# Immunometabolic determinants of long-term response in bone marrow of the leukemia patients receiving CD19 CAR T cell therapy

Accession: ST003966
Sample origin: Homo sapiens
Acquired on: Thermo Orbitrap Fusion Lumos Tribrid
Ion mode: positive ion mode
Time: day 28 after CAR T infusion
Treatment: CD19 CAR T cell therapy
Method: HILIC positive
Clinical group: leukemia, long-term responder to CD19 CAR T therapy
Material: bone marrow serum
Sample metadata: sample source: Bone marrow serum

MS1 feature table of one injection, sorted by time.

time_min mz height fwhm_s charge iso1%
4.83 372.311 2.6e5 20 - -
4.83 336.311 2.6e5 35 - -
4.83 528.308 2.4e5 17 - -
4.83 583.254 2.3e5 20 - -
4.83 550.628 2.0e5 13 - -
4.84 218.092 8.0e5 53 1 16
4.85 109.101 2.5e5 46 - -
4.85 446.181 2.1e5 45 - -
4.85 482.405 2.0e5 44 - -
4.86 97.076 9.2e5 4 - -
4.86 675.543 3.4e5 10 1 39
4.86 217.105 3.3e5 24 - -
4.86 104.992 3.2e5 6 - -
4.86 363.180 1.8e5 35 - -
4.86 74.060 9.2e5 43 - -
4.86 130.159 9.2e5 37 - -
4.86 88.076 7.7e5 9 - -
4.86 335.279 4.4e5 52 - -
4.86 344.228 2.4e5 25 - -
4.86 186.995 2.0e5 8 - -
4.86 88.051 1.7e5 37 - -
4.86 461.207 1.6e5 19 - -
4.87 352.306 4.4e5 45 - -
4.87 331.217 1.6e5 33 - -
4.88 322.295 3.3e5 45 - -
4.89 102.128 1.2e6 2 - -
4.89 178.287 8.1e5 4 - -
4.89 161.071 6.0e5 27 - -
4.89 506.360 2.0e5 11 - -
4.90 178.290 8.0e5 4 - -
4.90 251.185 2.5e5 35 - -
4.90 109.059 2.4e5 25 - -
4.90 109.076 2.3e5 55 - -
4.91 369.283 2.2e5 12 - -
4.92 97.040 1.2e6 7 - -
4.92 137.046 1.0e6 6 - -
4.92 97.076 9.8e5 4 - -
4.92 163.050 3.8e5 38 - -
4.92 242.284 2.5e5 36 - -
4.92 225.135 2.0e5 55 - -
4.92 388.254 1.9e5 20 - -
4.92 496.419 1.7e5 26 - -
4.93 152.047 3.2e5 27 - -
4.93 729.590 1.6e5 6 - -
4.95 279.093 4.3e5 4 - -
4.96 81.045 1.2e6 12 - -
4.96 464.283 9.9e5 13 1 30
4.96 75.100 5.3e5 35 - -
4.96 277.155 2.3e5 18 - -
4.97 102.128 1.6e6 6 1 9
4.97 97.040 1.1e6 3 - -
4.97 186.222 2.0e5 26 - -
4.97 238.191 1.7e5 37 - -
4.97 302.215 1.7e5 17 - -
4.98 368.279 7.4e5 15 - -
4.98 517.331 3.6e5 14 - -
4.98 268.998 3.6e5 10 - -
4.98 272.150 1.9e5 34 - -
4.99 256.300 6.0e5 35 - -
4.99 455.296 1.7e5 16 - -
5.00 125.071 1.9e6 8 - -
5.00 177.139 3.6e5 25 - -
5.00 664.457 2.2e5 46 - -
5.00 194.165 1.7e5 31 - -
5.01 97.040 1.2e6 5 - -
5.01 178.288 8.4e5 3 - -
5.01 214.253 2.6e5 22 - -
5.01 87.092 2.3e5 15 - -
5.01 784.584 1.9e5 17 - -
5.01 500.304 1.8e5 13 - -
5.02 200.997 2.2e5 50 - -
5.02 191.082 2.0e5 15 - -
5.02 444.380 1.6e5 5 - -
5.03 480.345 1.2e6 20 1 29
5.03 454.389 2.5e5 4 - -
5.03 502.327 1.8e5 9 - -
5.04 102.128 1.6e6 12 - -
5.04 202.217 9.4e5 44 - -
5.04 274.274 4.4e5 40 - -
5.04 111.092 3.7e5 59 - -
5.04 356.279 2.2e5 14 - -
5.05 81.045 1.3e6 3 - -
5.05 97.076 1.0e6 7 - -
5.05 452.374 2.6e5 6 - -
5.06 200.237 2.9e5 17 - -
5.06 438.298 2.6e5 22 - -
5.06 366.263 2.3e5 15 - -
5.06 345.283 2.0e5 10 - -
5.06 605.276 1.7e5 22 - -
5.07 88.112 1.8e5 5 - -
5.08 169.061 5.9e5 44 - -
5.08 448.342 3.8e5 6 1 43
5.08 213.113 2.7e5 41 - -
5.08 125.090 2.5e5 31 - -
5.08 170.129 1.7e5 7 - -
5.08 89.060 1.7e5 15 - -
5.08 782.568 1.6e5 4 - -
5.09 428.373 1.5e6 5 1 31
5.09 81.045 1.3e6 7 - -
5.09 139.123 1.2e6 43 - -
